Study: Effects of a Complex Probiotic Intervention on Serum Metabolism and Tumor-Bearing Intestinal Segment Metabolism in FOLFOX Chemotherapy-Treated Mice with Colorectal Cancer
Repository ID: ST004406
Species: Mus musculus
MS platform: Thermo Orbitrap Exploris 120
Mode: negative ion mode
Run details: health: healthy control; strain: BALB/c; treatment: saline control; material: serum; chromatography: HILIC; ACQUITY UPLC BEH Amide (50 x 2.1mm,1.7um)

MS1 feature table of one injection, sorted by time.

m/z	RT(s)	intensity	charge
288.075	158	3.0e5	1
212.089	158	2.6e5	-
383.144	158	2.0e5	-
310.149	158	1.7e5	-
293.207	158	1.6e5	-
291.094	158	1.3e5	-
158.081	158	1.2e5	-
225.063	158	1.2e5	-
319.090	158	1.1e5	-
241.037	158	1.0e5	-
228.063	158	1.0e5	-
131.084	158	9.4e4	-
272.098	158	8.8e4	-
261.040	158	8.5e4	-
330.165	158	8.2e4	-
361.070	158	7.8e4	-
237.972	158	7.5e4	-
359.149	158	7.4e4	-
379.066	158	6.7e4	-
306.086	158	6.4e4	-
323.040	158	6.4e4	-
431.218	158	6.0e4	-
307.066	158	4.2e4	-
132.099	158	4.1e4	-
179.038	158	3.9e4	-
277.014	158	3.6e4	-
226.074	158	3.1e4	-
275.116	158	3.1e4	-
186.076	158	2.9e4	-
210.016	158	2.9e4	-
306.048	158	2.8e4	-
385.160	158	2.8e4	-
185.154	158	2.6e4	-
213.185	158	2.6e4	-
485.198	158	2.5e4	-
285.169	158	2.4e4	-
283.283	158	2.3e4	-
156.004	158	2.3e4	-
331.125	158	2.1e4	-
74.024	158	2.1e4	-
189.066	159	1.0e6	1
366.107	159	9.4e5	-
252.061	159	4.2e5	1
307.083	159	2.6e5	-
159.040	159	1.5e5	-
87.020	159	1.3e5	-
263.057	159	1.1e5	-
217.061	159	7.7e4	-
154.036	159	7.7e4	-
165.033	159	7.5e4	-
313.168	159	6.5e4	-
410.146	159	5.8e4	-
370.078	159	5.1e4	-
208.027	159	4.9e4	-
473.237	159	4.8e4	-
337.093	159	4.4e4	-
223.797	159	3.7e4	-
291.050	159	3.0e4	-
299.098	159	2.8e4	-
235.120	159	2.7e4	-
158.045	159	2.6e4	-
221.799	159	2.6e4	-
110.044	159	2.5e4	-
262.060	159	2.5e4	-
281.098	159	1.6e6	1
215.032	159	1.3e6	1
344.133	159	6.8e5	1
176.092	159	5.5e5	-
398.165	159	5.3e5	-
406.151	159	4.7e5	-
322.076	159	4.2e5	-
437.212	159	3.9e5	-
283.028	159	3.0e5	-
303.080	159	2.6e5	-
254.079	159	2.1e5	-
193.034	159	2.0e5	-
397.114	159	1.6e5	-
235.082	159	1.4e5	-
365.088	159	1.2e5	-
321.079	159	1.0e5	-
207.076	159	1.0e5	-
300.105	159	9.3e4	-
282.032	159	9.2e4	-
244.099	159	8.1e4	-
185.012	159	7.5e4	-
143.991	159	7.2e4	-
190.050	159	7.0e4	-
320.160	159	6.9e4	-
199.057	159	5.7e4	-
267.082	159	5.6e4	-
396.118	159	5.1e4	-
325.076	159	4.8e4	-
154.061	159	4.6e4	-
324.092	159	4.1e4	-
195.050	159	3.4e4	-
381.083	159	3.4e4	-
335.078	159	3.2e4	-
382.115	159	2.9e4	-
262.092	159	2.7e4	-
364.044	159	2.5e4	-
103.003	159	2.3e4	-
457.234	160	2.9e5	1
128.071	160	2.6e5	-
336.134	160	1.5e5	-
635.281	160	1.2e5	-
219.976	160	9.6e4	-
256.076	160	7.8e4	-
481.234	160	6.6e4	-
251.078	160	6.2e4	-
331.155	160	5.1e4	-
435.250	160	4.8e4	-
276.076	160	4.5e4	-
222.951	160	3.7e4	-
116.972	160	3.7e4	-
192.958	160	3.1e4	-
643.087	160	3.1e4	-
143.107	160	2.6e4	-
354.101	160	2.2e4	-
146.045	161	1.1e5	-
245.042	161	9.4e4	-
303.070	161	6.1e4	-
247.039	161	2.9e4	-
485.067	161	2.3e4	-
325.087	161	6.6e5	-
433.234	161	4.7e5	1
272.061	161	3.3e5	1
402.087	161	9.2e4	-
229.007	161	5.1e4	-
254.014	161	3.4e4	-
342.086	161	3.2e4	-
437.266	161	2.8e4	-
136.891	161	2.3e4	-
301.979	161	2.2e4	-
311.221	162	8.8e4	-
244.082	162	3.7e4	-
258.045	162	2.4e4	-
147.962	162	2.3e4	-
299.072	163	1.9e5	1
409.234	163	9.8e4	1
148.970	163	3.8e4	-
195.138	163	2.3e4	-
130.080	163	1.1e5	-
130.091	163	8.2e4	-
225.926	163	5.2e4	-
330.136	163	3.5e4	-
359.148	163	3.5e4	-
235.952	163	2.4e4	-
279.212	163	2.2e4	-
209.948	164	6.0e5	1
194.905	164	4.4e4	-
267.008	165	7.6e5	-
116.035	165	6.3e5	-
488.003	165	3.2e5	-
472.029	165	3.1e5	-
282.982	165	1.4e5	-
503.976	165	1.0e5	-
693.022	165	9.3e4	-
460.984	165	5.2e4	-
255.214	165	4.0e4	-
236.970	165	3.8e4	-
342.994	165	3.7e4	-
165.005	166	1.4e6	1
387.051	166	1.3e6	1
403.025	166	6.2e5	-
277.072	166	4.8e5	-
592.072	166	4.3e5	-
608.046	166	4.1e5	1
259.012	166	1.6e5	-
397.114	166	1.5e5	-
278.980	166	1.4e5	-
624.019	166	1.0e5	-
469.054	166	7.6e4	-
74.024	166	7.1e4	-
239.989	166	6.2e4	-
445.010	166	5.2e4	-
346.024	166	4.9e4	-
462.981	166	2.3e4	-
369.119	166	1.3e6	1
181.071	166	8.0e5	1
103.035	166	7.9e5	-
217.047	166	3.9e5	-
229.118	166	3.6e5	-
244.066	166	3.2e5	-
340.019	166	2.4e5	-
116.071	166	1.7e5	-
572.125	166	1.6e5	-
144.066	166	1.3e5	-
276.076	166	1.2e5	-
219.045	166	8.5e4	-
545.040	166	7.8e4	-
425.008	166	6.6e4	-
437.996	166	6.0e4	-
415.305	166	6.0e4	-
485.028	166	5.6e4	-
409.033	166	5.1e4	-
280.007	166	4.6e4	-
461.125	166	3.6e4	-
188.082	167	2.9e5	1
179.021	167	2.5e5	-
264.034	167	2.1e5	-
142.050	167	1.8e5	-
328.121	167	1.6e5	-
422.022	167	1.3e5	-
339.090	167	1.1e5	-
259.129	167	1.0e5	-
192.028	167	9.7e4	-
227.128	167	8.1e4	-
504.024	167	5.9e4	-
87.008	168	1.3e6	1
95.013	168	1.1e6	-
114.027	168	8.4e5	-
90.027	168	7.5e5	-
96.020	168	6.4e5	-
183.028	168	5.8e5	-
283.097	168	4.5e5	-
130.050	168	4.2e5	-
310.113	168	2.9e5	-
463.091	168	2.0e5	-
89.020	168	1.8e5	-
296.097	168	1.6e5	-
313.168	168	1.6e5	-
82.954	168	1.5e5	-
362.094	168	1.4e5	-
282.082	168	1.3e5	-
208.027	168	1.2e5	-
282.100	168	1.1e5	-
282.032	168	9.6e4	-
246.073	168	8.0e4	-
133.050	168	7.2e4	-
325.076	168	5.3e4	-
311.167	168	5.2e4	-
335.133	168	4.9e4	-
140.022	168	4.9e4	-
176.056	168	4.7e4	-
111.031	168	4.5e4	-
613.297	168	3.8e4	-
310.149	168	1.3e6	1
267.082	168	7.6e5	-
285.069	168	5.7e5	-
278.087	168	5.2e5	1
243.097	168	5.0e5	-
283.028	168	4.0e5	1
383.144	168	3.9e5	1
105.037	168	3.9e5	-
124.007	168	3.8e5	-
117.019	168	3.7e5	-
299.004	168	3.6e5	-
179.063	168	3.5e5	-
307.083	168	3.4e5	-
285.100	168	3.2e5	-
253.055	168	3.0e5	-
473.237	168	2.8e5	1
281.086	168	2.4e5	-
401.074	168	2.4e5	-
169.061	168	2.4e5	-
115.003	168	2.2e5	-
130.998	168	2.1e5	-
156.052	168	1.9e5	-
89.027	168	1.8e5	-
196.060	168	1.5e5	-
299.097	168	1.2e5	-
134.864	168	1.1e5	-
112.015	168	1.1e5	-
102.019	168	9.8e4	-
179.075	168	9.6e4	-
265.067	168	9.4e4	-
218.092	168	9.1e4	-
173.092	168	9.0e4	-
383.992	168	8.7e4	-
141.004	168	8.0e4	-
320.985	168	7.0e4	-
517.023	168	6.7e4	-
91.775	168	6.1e4	-
516.196	168	5.9e4	-
395.096	168	5.5e4	-
463.009	168	5.4e4	-
313.076	168	4.4e4	-
202.986	168	3.9e4	-
309.092	169	6.8e5	1
87.020	169	6.4e5	-
193.034	169	5.9e5	1
129.030	169	5.7e5	-
367.134	169	5.1e5	-
179.065	169	4.6e5	-
325.160	169	3.1e5	-
268.066	169	2.9e5	-
91.028	169	2.8e5	-
99.008	169	2.8e5	-
367.128	169	2.7e5	-
225.060	169	2.4e5	-
129.019	169	2.1e5	-
86.024	169	2.1e5	-
89.028	169	2.1e5	-
75.008	169	2.0e5	-
385.114	169	1.9e5	-
155.045	169	1.8e5	-
381.007	169	1.7e5	-
366.137	169	1.6e5	-
367.064	169	1.6e5	-
88.040	169	1.5e5	-
292.084	169	1.4e5	-
243.048	169	1.4e5	-
229.143	169	1.3e5	-
321.079	169	1.3e5	-
222.061	169	1.2e5	-
459.294	169	1.2e5	-
396.981	169	1.2e5	-
113.029	169	1.2e5	-
306.086	169	1.1e5	-
239.083	169	1.1e5	-
349.123	169	1.1e5	-
463.326	169	9.8e4	-
293.047	169	9.6e4	-
449.107	169	9.5e4	-
243.134	169	9.2e4	-
314.063	169	9.1e4	-
163.006	169	8.8e4	-
251.094	169	8.6e4	-
91.776	169	8.5e4	-
179.071	169	8.3e4	-
145.038	169	8.0e4	-
642.089	169	8.0e4	-
163.024	169	7.0e4	-
314.979	169	7.0e4	-
161.008	169	6.9e4	-
204.013	169	6.3e4	-
387.139	169	6.3e4	-
73.018	169	6.1e4	-
260.979	169	5.9e4	-
247.062	169	5.6e4	-
249.024	169	5.1e4	-
143.021	169	5.1e4	-
248.972	169	5.0e4	-
264.071	169	4.5e4	-
155.020	169	4.3e4	-
525.092	169	3.8e4	-
324.092	170	7.7e5	-
82.029	170	4.6e5	-
550.313	170	4.2e5	-
254.015	170	3.0e5	-
191.019	170	3.0e5	-
333.006	170	2.3e5	-
311.060	170	2.3e5	-
219.076	170	1.8e5	-
72.993	170	1.7e5	-
200.092	170	1.4e5	-
452.081	170	1.3e5	-
122.975	170	1.3e5	-
537.169	170	1.2e5	-
115.028	170	1.0e5	-
422.113	170	1.0e5	-
235.071	170	9.7e4	-
153.016	170	9.3e4	-
147.066	170	8.6e4	-
145.097	170	8.6e4	-
154.036	170	7.7e4	-
186.076	170	7.3e4	-
277.032	170	7.0e4	-
298.993	170	7.0e4	-
374.990	170	6.7e4	-
305.022	170	6.6e4	-
244.081	170	5.4e4	-
302.071	170	4.6e4	-
110.024	170	4.4e4	-
157.993	170	4.0e4	-
211.000	170	1.5e6	-
306.031	170	3.2e5	-
230.046	170	3.0e5	-
150.039	170	2.2e5	-
132.867	170	1.9e5	-
157.025	170	1.6e5	-
333.048	170	1.4e5	-
223.019	170	1.4e5	-
160.061	170	1.2e5	-
204.055	170	1.0e5	-
100.040	170	9.3e4	-
234.975	170	9.1e4	-
158.988	170	8.0e4	-
238.992	170	7.2e4	-
258.981	170	6.0e4	-
188.055	170	4.6e4	-
235.972	171	1.5e5	-
236.104	171	1.2e5	-
297.081	171	8.4e4	-
325.182	171	6.6e4	-
79.957	172	1.7e6	-
201.024	172	8.9e5	1
225.087	172	2.6e5	-
281.066	172	1.6e5	-
94.980	172	1.5e5	-
112.051	172	1.3e5	-
124.040	172	1.1e5	-
267.071	172	8.5e4	-
415.305	172	7.2e4	-
137.035	172	1.4e6	-
235.081	172	4.7e5	-
403.101	172	4.2e5	-
278.980	172	3.4e5	-
199.071	172	2.5e5	-
396.004	172	2.3e5	-
